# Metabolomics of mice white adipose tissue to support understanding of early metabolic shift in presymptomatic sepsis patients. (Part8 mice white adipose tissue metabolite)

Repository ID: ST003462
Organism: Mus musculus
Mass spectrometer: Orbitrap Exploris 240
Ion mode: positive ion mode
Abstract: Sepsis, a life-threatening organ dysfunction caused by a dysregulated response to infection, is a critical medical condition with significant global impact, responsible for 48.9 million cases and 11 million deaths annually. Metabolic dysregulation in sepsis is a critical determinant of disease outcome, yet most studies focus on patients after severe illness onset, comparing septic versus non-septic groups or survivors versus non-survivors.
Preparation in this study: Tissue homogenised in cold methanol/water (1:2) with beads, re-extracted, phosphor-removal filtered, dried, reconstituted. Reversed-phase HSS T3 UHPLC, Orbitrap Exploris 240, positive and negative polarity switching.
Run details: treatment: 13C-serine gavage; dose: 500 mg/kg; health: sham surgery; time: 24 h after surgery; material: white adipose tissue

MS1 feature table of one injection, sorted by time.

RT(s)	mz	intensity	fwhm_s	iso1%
520	341.243	8.8e4	8	-
520	313.310	7.6e4	12	-
520	84.044	7.1e4	13	-
520	197.117	6.7e4	12	-
521	316.321	1.7e5	4	-
521	281.138	1.4e5	4	-
521	323.222	1.2e5	3	-
521	437.193	1.1e5	4	-
521	135.080	1.1e5	3	-
521	369.261	8.1e4	3	-
521	127.112	7.5e4	7	-
521	137.096	6.9e4	9	-
521	281.912	6.8e4	12	-
521	311.258	8.0e4	3	-
521	89.071	7.9e4	9	-
521	109.065	7.2e4	12	-
521	699.266	6.7e4	11	-
522	332.279	5.5e5	3	-
522	297.242	4.7e5	4	-
522	382.295	4.7e5	3	-
522	337.235	4.1e5	3	-
522	315.253	4.0e5	3	-
522	279.232	4.0e5	4	-
522	163.148	9.7e4	11	-
522	206.089	7.4e4	7	-
523	315.264	7.9e5	6	18
523	181.159	2.1e5	4	-
523	225.132	1.1e5	28	-
523	199.133	6.7e4	3	-
524	221.190	2.2e5	5	-
524	194.116	2.0e5	59	-
524	222.112	1.7e5	58	-
524	683.294	1.6e5	58	-
524	217.068	1.3e5	40	-
524	366.865	1.1e5	20	-
524	265.179	7.0e4	9	-
525	186.185	2.5e5	4	-
525	425.775	2.1e5	9	-
525	288.253	1.9e5	4	-
525	472.780	7.5e4	6	-
525	219.174	4.9e5	5	-
526	682.290	5.1e5	60	-
526	212.201	4.9e5	4	-
526	98.984	3.7e5	3	-
526	279.204	3.1e5	3	-
526	211.109	3.0e5	3	-
526	163.075	2.9e5	4	-
526	391.284	2.8e5	65	28
526	251.047	2.1e5	60	-
526	193.122	1.8e5	5	-
526	155.047	1.7e5	3	-
526	343.154	1.4e5	3	-
526	388.254	1.2e5	52	-
526	313.957	1.1e5	41	-
527	161.096	5.0e5	4	-
527	177.127	3.3e5	3	-
527	87.084	2.1e5	4	-
527	159.117	1.8e5	6	-
527	499.314	1.1e5	9	-
527	269.211	2.3e5	7	-
528	758.570	2.3e5	7	-
528	513.244	7.2e5	4	-
528	581.232	7.0e5	5	34
528	878.547	6.6e5	3	-
528	94.292	6.0e5	3	-
528	474.354	5.6e5	5	-
528	839.641	4.7e5	3	-
528	684.386	4.6e5	3	-
528	503.290	3.9e5	5	-
528	498.258	3.2e5	4	-
528	635.152	2.3e5	5	-
529	843.768	7.5e5	3	-
529	457.358	7.4e5	4	-
529	412.335	7.4e5	4	40
529	868.656	6.2e5	4	59
529	846.609	5.7e5	3	-
529	646.436	5.5e5	3	86
529	107.588	5.5e5	4	-
529	431.319	4.2e5	3	-
529	497.272	4.0e5	4	-
529	499.264	3.9e5	3	-
529	341.278	3.7e5	3	-
529	91.961	2.9e5	3	-
529	107.585	2.9e5	3	-
529	210.667	2.6e5	3	-
529	426.322	2.3e5	4	-
529	603.213	2.2e5	5	-
529	158.097	2.1e5	7	-
530	267.172	6.2e5	7	-
530	394.303	6.1e5	4	-
530	613.169	5.7e5	4	40
530	316.321	4.9e5	5	-
530	427.327	3.0e5	4	-
530	123.092	2.1e5	5	-
531	349.258	6.5e5	5	-
531	131.070	1.4e5	4	-
532	387.214	5.9e5	3	-
532	239.070	3.4e5	3	-
532	310.201	2.7e5	3	-
532	351.099	2.5e5	3	-
532	277.237	1.7e5	4	-
532	175.090	1.0e5	24	-
532	265.216	5.6e5	3	-
532	248.258	5.0e5	3	-
532	181.049	2.3e5	3	-
532	344.186	2.0e5	3	-
532	328.215	1.5e5	3	-
532	476.307	1.1e5	6	-
532	295.227	9.8e4	4	-
532	129.053	8.1e4	10	-
533	195.102	5.2e5	4	-
533	223.096	3.8e5	3	-
533	177.091	2.3e5	4	-
533	318.300	1.3e5	3	-
533	413.266	1.1e5	11	-
534	269.247	6.7e5	4	16
534	332.293	3.1e5	7	-
534	521.327	9.8e4	5	-
534	109.065	6.8e4	5	-
534	309.119	3.2e5	3	-
534	115.039	1.6e5	17	-
534	681.997	1.1e5	9	-
534	326.146	1.0e5	7	-
535	251.128	3.7e5	3	-
535	445.277	1.7e5	5	-
535	407.183	1.6e5	3	-
535	226.141	1.4e5	11	-
535	327.264	1.2e5	3	-
535	198.185	9.9e4	13	-
535	325.200	8.0e4	3	-
536	383.204	8.0e5	4	23
536	129.055	6.9e5	3	-
536	203.128	4.8e5	3	-
536	281.173	3.7e5	3	-
536	143.070	2.7e5	4	-
536	378.249	2.6e5	3	-
536	111.044	2.0e5	4	-
536	374.327	1.5e5	3	-
536	185.081	1.2e5	3	-
536	111.080	8.4e4	7	-
536	113.096	7.8e4	7	-
536	298.082	6.2e5	3	-
536	149.045	3.7e5	3	-
536	381.298	3.0e5	12	-
536	181.071	2.9e5	3	-
536	411.094	2.8e5	3	-
536	163.061	2.0e5	3	-
536	199.126	7.7e4	5	-
537	299.062	4.0e5	3	-
537	299.079	3.8e5	3	-
537	251.164	8.9e4	6	-
537	699.266	8.8e4	4	-
537	70.065	7.3e4	7	-
538	335.165	1.1e5	6	-
538	217.068	1.1e5	12	-
538	255.158	6.8e4	5	-
538	127.075	6.6e4	5	-
538	345.185	1.8e5	3	-
538	683.293	1.8e5	13	-
538	557.348	9.4e4	7	-
538	190.077	8.6e4	10	-
538	89.085	7.8e4	18	-
538	537.535	7.5e4	3	-
539	233.211	5.4e5	3	-
539	181.050	4.8e5	4	-
539	317.115	4.6e5	4	-
539	359.290	3.7e5	4	-
539	579.293	2.4e5	3	-
539	330.210	1.8e5	12	-
539	221.153	1.2e5	10	-
539	121.028	1.1e5	3	-
539	236.072	1.0e5	11	-
539	609.380	7.6e4	5	-
539	295.226	7.4e4	4	-
540	332.331	2.8e5	3	-
540	207.174	1.8e5	18	-
540	364.834	1.1e5	10	-
540	217.143	3.3e5	5	-
540	258.279	1.2e5	3	-
540	654.259	1.0e5	9	-
540	341.305	9.2e4	13	-
540	291.195	8.3e4	10	-
540	97.101	7.4e4	6	-
541	399.235	5.9e5	5	19
541	277.237	3.3e5	3	-
541	359.243	3.2e5	5	-
541	415.211	8.7e4	3	-
542	394.280	1.3e5	3	-
542	293.209	2.2e5	5	-
542	226.217	1.2e5	5	-
542	84.081	1.0e5	12	-
543	659.481	2.8e5	18	-
543	275.222	7.6e5	4	-
543	183.174	2.7e5	5	-
543	123.117	1.6e5	14	-
543	253.143	1.5e5	9	-
543	313.177	1.3e5	3	-
543	300.202	1.0e5	24	-
543	98.096	9.6e4	12	-
543	403.233	9.5e4	14	-
543	413.211	9.2e4	3	-
544	292.285	7.1e5	4	-
544	355.215	3.7e5	4	-
544	163.112	2.7e5	10	-
544	411.252	2.0e5	5	-
544	135.080	1.8e5	4	-
544	513.322	1.3e5	37	-
544	248.900	1.2e5	23	-
544	398.240	1.1e5	3	-
544	503.822	9.9e4	16	-
544	99.044	9.9e4	15	-
544	183.138	9.5e4	10	-
544	579.361	9.5e4	8	-
544	239.200	8.8e4	23	-
544	277.180	8.6e4	5	-
544	135.102	7.9e4	7	-
545	275.258	7.0e5	5	-
545	392.281	6.6e5	6	-
545	406.297	3.8e5	5	-
545	131.070	2.2e5	5	-
545	316.321	2.0e5	3	-
545	659.983	1.8e5	22	-
545	422.348	1.7e5	4	-
545	394.316	1.7e5	3	-
545	399.250	1.6e5	3	-
545	296.258	1.0e5	7	-
545	281.912	7.8e4	12	-
545	267.268	7.4e4	7	-
545	719.491	6.4e5	3	40
545	357.244	5.9e5	5	-
545	375.255	3.7e5	4	-
545	415.247	3.2e5	5	-
545	396.240	1.7e5	5	-
545	410.292	1.4e5	5	-
545	282.883	1.3e5	24	-
545	538.145	1.3e5	3	-
545	121.101	1.1e5	18	-
545	92.811	1.0e5	3	-
545	512.795	9.7e4	12	-
545	137.096	9.4e4	5	-
545	405.301	8.7e4	5	-
545	193.159	8.2e4	8	-
546	397.236	6.1e5	6	-
546	689.492	1.1e5	7	114
546	364.834	1.1e5	28	-
546	85.065	1.1e5	39	-
546	97.065	9.9e4	22	-
547	321.167	6.9e5	3	-
547	111.080	8.2e4	9	-
547	297.082	4.8e5	4	-
547	299.062	2.1e5	3	-
547	198.185	9.9e4	9	-
547	72.044	8.1e4	8	-
547	327.078	7.8e4	7	-
548	592.128	2.1e5	3	-
548	344.303	1.3e5	3	-
548	244.191	7.1e4	7	-
549	363.320	7.2e5	4	29
549	421.323	7.1e5	4	23
549	345.309	1.7e5	3	-
549	146.974	1.2e5	25	-
549	381.330	9.2e4	3	-
549	272.258	8.3e4	4	-
549	660.486	1.2e5	16	-
549	293.209	1.1e5	5	-
549	565.567	9.7e4	11	-
549	243.195	7.3e4	6	-
549	446.802	6.9e4	6	-
550	287.149	8.7e4	8	-
550	246.862	7.8e4	5	-
550	294.920	7.7e4	4	-
551	264.253	1.4e5	8	-
551	236.072	1.0e5	7	-
551	253.179	8.9e4	3	-
551	189.112	8.4e4	3	-
551	467.205	3.3e5	3	-
551	445.223	2.1e5	4	-
551	458.181	1.8e5	3	-
551	616.463	1.6e5	5	-
551	572.437	1.5e5	6	-
551	139.112	9.2e4	5	-
551	499.314	8.1e4	4	-
551	520.332	7.8e4	5	-
552	423.241	5.4e5	4	28
552	326.378	4.1e5	4	-
552	255.232	3.6e5	12	18
552	87.077	2.0e5	21	-
552	528.411	1.8e5	9	-
552	341.266	1.7e5	3	-
552	463.136	1.6e5	3	-
552	237.221	1.5e5	15	-
552	311.116	1.2e5	3	-
552	313.236	1.1e5	7	-
552	195.174	1.1e5	7	-
552	654.259	9.0e4	7	-
553	352.306	5.3e5	8	18
553	387.274	2.7e5	5	-
553	484.384	2.5e5	7	-
553	350.327	1.9e5	3	-
553	213.185	1.7e5	9	-
553	683.294	1.7e5	7	-
553	428.270	1.0e5	7	-
553	225.148	8.8e4	7	-
553	190.077	7.7e4	7	-
553	308.280	5.7e5	8	19
553	335.279	5.6e5	8	21
553	396.332	3.9e5	8	-
553	440.358	3.0e5	8	-
553	787.981	1.2e5	10	-
553	413.266	9.6e4	7	-
554	437.374	2.1e5	3	-
554	295.226	1.3e5	7	-
554	438.379	1.1e5	6	-
554	788.090	8.2e4	5	-
554	99.080	7.5e4	7	-
555	214.217	1.9e5	3	-
555	300.290	1.6e5	8	-
555	637.468	2.8e5	16	51
555	535.335	1.7e5	19	-
555	321.149	1.6e5	3	-
555	709.435	1.1e5	5	-
555	70.065	9.8e4	10	-
555	543.340	9.1e4	9	-
556	318.244	5.7e5	4	-
556	574.449	5.2e5	3	-
556	579.404	5.2e5	3	-
556	95.085	4.6e5	5	-
556	301.218	4.4e5	5	-
556	415.210	3.3e5	5	-
556	306.264	3.2e5	4	-
556	332.262	2.5e5	3	-
556	375.146	2.2e5	3	-
556	279.232	2.0e5	6	-
556	315.234	1.8e5	3	-
556	337.216	1.8e5	3	-
556	377.254	1.6e5	5	-
556	226.217	1.4e5	5	-
556	85.101	1.3e5	36	-
556	408.296	1.2e5	5	-
556	97.101	1.1e5	25	-
556	217.068	1.1e5	18	-
556	267.195	9.8e4	47	-
557	310.238	7.8e5	3	-
557	109.101	4.8e5	5	-
557	323.200	3.5e5	5	-
557	201.185	3.4e5	4	-
557	372.347	2.7e5	4	-
557	237.148	2.3e5	4	-
557	215.201	1.8e5	3	-
557	181.086	1.7e5	3	-
557	165.164	1.2e5	3	-
557	667.479	1.2e5	11	-
557	350.270	1.2e5	3	-
557	179.107	1.1e5	13	-
557	223.169	1.0e5	13	-
557	67.054	9.4e4	3	-
557	385.293	3.9e5	4	-
557	503.205	3.8e5	4	-
557	115.039	1.4e5	9	-
557	193.143	9.1e4	12	-
557	109.065	9.0e4	12	-
558	233.190	3.1e5	5	-
558	257.247	1.4e5	5	-
558	290.926	9.7e4	14	-
558	239.237	9.5e4	5	-
559	158.097	1.2e5	12	-
559	373.306	7.3e5	4	21
559	294.920	7.6e4	4	-
559	249.206	7.4e4	4	-
561	214.216	1.7e5	4	-
561	645.466	1.3e5	14	-
561	387.274	5.8e5	9	23
561	438.379	1.1e5	5	-
561	236.072	9.3e4	3	-
562	429.319	6.0e5	4	-
562	531.257	4.8e5	4	25
562	407.337	1.7e5	3	-
562	326.146	8.6e4	5	-
562	137.096	8.0e4	7	-
562	125.032	6.9e4	7	-
562	243.195	6.6e4	4	-
563	395.276	1.8e5	5	-
563	645.968	1.1e5	9	-
563	183.138	7.3e4	7	-
563	267.268	2.1e5	14	-
563	355.285	2.0e5	5	-
563	189.112	7.9e4	5	-
564	570.283	2.2e5	3	-
564	512.795	1.0e5	7	-
565	253.216	2.0e5	7	-
565	615.957	1.8e5	22	-
565	443.240	1.4e5	6	-
565	763.472	1.3e5	4	-
565	293.209	1.1e5	4	-
565	482.405	8.1e4	5	-
565	288.922	1.0e5	30	-
565	129.052	8.9e4	8	-
565	70.065	8.1e4	5	-
565	518.813	6.9e4	7	-
566	405.285	7.3e5	5	21
